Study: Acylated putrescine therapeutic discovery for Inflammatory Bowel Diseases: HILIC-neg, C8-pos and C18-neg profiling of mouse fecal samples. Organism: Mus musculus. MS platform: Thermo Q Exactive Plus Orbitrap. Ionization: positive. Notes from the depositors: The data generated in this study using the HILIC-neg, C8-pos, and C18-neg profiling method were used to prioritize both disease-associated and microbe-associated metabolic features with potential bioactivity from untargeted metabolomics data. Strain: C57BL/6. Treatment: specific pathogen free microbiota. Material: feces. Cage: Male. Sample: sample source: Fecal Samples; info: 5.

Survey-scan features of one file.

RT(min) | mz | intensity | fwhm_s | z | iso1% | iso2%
6.29 | 266.172 | 9.6e5 | 5 | 1 | 13 | -
6.29 | 391.213 | 8.8e5 | 5 | - | - | -
6.29 | 326.305 | 5.1e5 | 4 | 1 | 21 | -
6.29 | 309.278 | 4.5e5 | 3 | 1 | 21 | -
6.29 | 407.293 | 3.2e5 | 4 | - | - | -
6.29 | 329.242 | 1.1e6 | 3 | 1 | 21 | -
6.29 | 323.225 | 7.5e5 | 5 | 1 | 25 | 7
6.29 | 629.479 | 5.8e5 | 3 | 1 | 34 | -
6.29 | 383.246 | 5.8e5 | 5 | 1 | 23 | -
6.29 | 425.377 | 5.1e5 | 5 | 1 | 33 | -
6.29 | 369.231 | 3.2e5 | 5 | 1 | 22 | -
6.29 | 697.466 | 2.3e5 | 4 | 1 | 47 | -
6.30 | 607.497 | 7.8e5 | 3 | 1 | 39 | 8
6.30 | 355.252 | 4.7e5 | 5 | 1 | 22 | -
6.30 | 256.227 | 3.9e5 | 4 | 1 | 21 | -
6.30 | 402.338 | 2.9e5 | 4 | 1 | 26 | -
6.30 | 432.383 | 2.9e5 | 7 | 1 | 33 | -
6.30 | 530.457 | 2.5e5 | 3 | 1 | 42 | -
6.30 | 405.228 | 2.4e5 | 5 | 1 | 28 | -
6.31 | 352.321 | 4.2e5 | 21 | - | - | -
6.32 | 444.382 | 5.1e5 | 7 | 1 | 37 | -
6.32 | 332.352 | 2.5e5 | 3 | 1 | 22 | -
6.32 | 723.541 | 3.2e5 | 8 | 2 | 90 | -
6.32 | 459.200 | 2.6e5 | 6 | - | - | -
6.34 | 571.396 | 5.0e5 | 4 | - | - | -
6.34 | 343.320 | 4.1e5 | 4 | - | - | -
6.34 | 566.441 | 3.0e5 | 4 | 1 | 40 | -
6.34 | 550.390 | 2.9e5 | 3 | 1 | 35 | -
6.35 | 376.378 | 7.2e5 | 4 | 1 | 26 | -
6.35 | 383.292 | 4.5e5 | 4 | 1 | 26 | -
6.35 | 725.626 | 2.7e5 | 4 | 1 | 39 | -
6.35 | 678.815 | 2.6e5 | 5 | - | - | -
6.36 | 711.647 | 3.9e5 | 3 | 1 | 47 | 16
6.36 | 580.400 | 7.5e5 | 4 | 1 | 36 | 10
6.36 | 663.805 | 2.5e5 | 7 | 3 | 105 | -
6.37 | 383.367 | 3.9e5 | 5 | 1 | 31 | -
6.37 | 465.370 | 4.0e5 | 6 | 1 | 31 | -
6.38 | 411.362 | 3.6e5 | 4 | 1 | 31 | -
6.38 | 343.368 | 2.6e5 | 4 | - | - | -
6.39 | 334.308 | 7.0e5 | 5 | 1 | 22 | -
